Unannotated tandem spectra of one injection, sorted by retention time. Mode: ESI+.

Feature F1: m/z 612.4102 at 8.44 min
ProductMz, Relative
612.4078, 999
610.3614, 79
598.7213, 49
576.7126, 51
561.3676, 62
545.3795, 53
505.3347, 80
504.3218, 55
503.3179, 69
447.3008, 66
389.2458, 94
376.2826, 49
333.1562, 48
273.1865, 48
255.1629, 56
186.1201, 152
177.1168, 103
175.1329, 76
157.9953, 48
157.1045, 55
119.1013, 52
117.0893, 51

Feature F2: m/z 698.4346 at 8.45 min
ProductMz, Relative
698.4310, 999
696.3141, 141
638.5382, 100
638.4041, 152
606.0740, 99
600.4882, 104
527.3558, 110
520.2809, 102
519.2668, 115
504.2906, 131
421.1432, 95
367.2219, 122
367.1724, 104
360.2289, 195
353.2621, 102
345.0158, 93
344.0678, 104
324.0144, 139
230.1713, 95
195.1387, 110
140.0669, 122
123.1208, 124

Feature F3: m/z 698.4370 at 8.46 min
ProductMz, Relative
698.4340, 999
638.4105, 159
636.4058, 97
624.5809, 92
617.4225, 91
610.3743, 101
548.2203, 92
534.7685, 104
520.2738, 96
484.2363, 97
466.2652, 110
413.2632, 152
412.9796, 99
362.2299, 96
353.2676, 91
341.3192, 96
314.2209, 97
276.1319, 97
212.0521, 99
177.1276, 110
146.8139, 91
120.9010, 89

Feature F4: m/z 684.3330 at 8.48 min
ProductMz, Relative
684.3314, 999
680.4066, 42
604.9101, 40
600.4155, 59
540.3775, 61
519.2570, 72
509.2599, 55
466.3508, 47
461.7686, 48
455.1117, 40
414.2489, 41
413.2585, 42
353.2680, 68
337.1763, 42
333.0294, 60
311.1660, 42
237.1450, 40
223.1207, 39
189.0719, 42
188.0019, 40
157.0797, 56
97.0670, 50

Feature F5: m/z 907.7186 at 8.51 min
ProductMz, Relative
905.4681, 123
905.3909, 48
794.4109, 51
773.3341, 47
703.3011, 56
679.4063, 67
662.3207, 51
546.3555, 47
497.2935, 49
493.3515, 52
493.2791, 51
467.3654, 95
466.4412, 56
466.3604, 404
465.3556, 999
465.0598, 74
463.2909, 52
462.3372, 51
402.2279, 54
391.2561, 50
242.0345, 58
165.0847, 47

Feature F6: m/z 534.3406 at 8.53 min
ProductMz, Relative
534.3417, 999
494.6720, 36
494.1990, 35
478.2795, 75
476.3112, 52
463.5600, 31
424.2068, 39
423.2196, 67
422.2180, 155
367.1457, 32
364.1768, 36
363.1757, 48
349.6620, 30
327.7754, 35
307.1122, 33
259.1508, 33
251.0452, 30
249.1150, 34
231.0974, 32
223.1146, 35
222.1121, 96
133.0886, 44

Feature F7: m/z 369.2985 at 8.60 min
ProductMz, Relative
369.2991, 999
326.3704, 103
325.3291, 123
324.3287, 471
311.1876, 126
296.2466, 108
274.0392, 101
260.1313, 94
260.0964, 105
252.8823, 94
242.2885, 94
229.1265, 110
225.0852, 105
214.1214, 141
211.1819, 119
188.1113, 130
168.9565, 94
168.1358, 103
161.1168, 121
145.1448, 130
143.0877, 117
120.0611, 121

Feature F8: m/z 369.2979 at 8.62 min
ProductMz, Relative
369.2982, 999
367.3325, 63
324.3277, 396
283.2127, 85
268.2644, 60
260.1283, 56
254.2461, 56
230.0749, 93
226.1507, 96
219.1711, 59
218.0308, 63
216.1416, 130
200.1131, 67
196.0785, 66
183.2325, 70
175.0619, 87
172.1101, 74
168.1999, 77
168.0787, 64
147.0596, 70
139.0759, 77
123.0790, 84

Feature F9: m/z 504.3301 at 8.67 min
ProductMz, Relative
504.3320, 999
501.3570, 71
420.1698, 80
405.6524, 72
393.2133, 109
392.2011, 279
335.1532, 71
332.1831, 71
253.1779, 95
236.1311, 203
223.1433, 117
197.0818, 104
181.1226, 88
175.0784, 70
168.1074, 70
165.0900, 79
156.1396, 73
149.1040, 94
137.0580, 79
124.1157, 74
120.0807, 70
79.0574, 133

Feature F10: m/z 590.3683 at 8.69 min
ProductMz, Relative
590.3647, 999
588.3505, 82
534.3448, 79
530.3453, 307
513.3586, 69
478.2407, 90
474.2882, 70
418.2413, 114
377.1864, 67
340.2202, 89
310.3232, 103
284.1539, 112
281.1552, 84
280.1548, 297
262.1468, 162
243.1309, 65
234.1500, 175
225.1073, 65
223.0982, 113
218.1507, 66
207.1369, 103
169.0366, 64

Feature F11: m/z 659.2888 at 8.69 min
ProductMz, Relative
659.2903, 999
657.4753, 78
656.4242, 79
573.3246, 82
560.4366, 72
425.2949, 77
398.2474, 73
379.2818, 75
373.1012, 72
369.4279, 72
323.1869, 132
318.2123, 71
307.1748, 66
267.1192, 175
265.1153, 77
254.1008, 73
205.1133, 79
178.8921, 71
173.0758, 73
162.0467, 68
142.9451, 61
90.0577, 74

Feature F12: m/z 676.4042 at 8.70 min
ProductMz, Relative
676.4052, 999
674.0891, 158
641.9349, 115
638.3224, 205
637.3116, 129
617.3964, 150
616.4532, 121
616.3859, 136
582.2397, 203
581.2468, 231
524.9995, 114
433.1946, 115
380.2426, 155
341.1360, 117
324.1870, 124
306.1718, 334
295.9453, 117
290.1603, 115
260.1649, 172
231.1003, 114
171.1209, 157
88.0524, 143

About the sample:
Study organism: Homo sapiens
MS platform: maXis
Preparation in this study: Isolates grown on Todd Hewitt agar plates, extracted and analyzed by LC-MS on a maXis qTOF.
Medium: Todd Hewitt agar
Material: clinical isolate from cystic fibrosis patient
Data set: CF Strains Todd Hewitt Agar
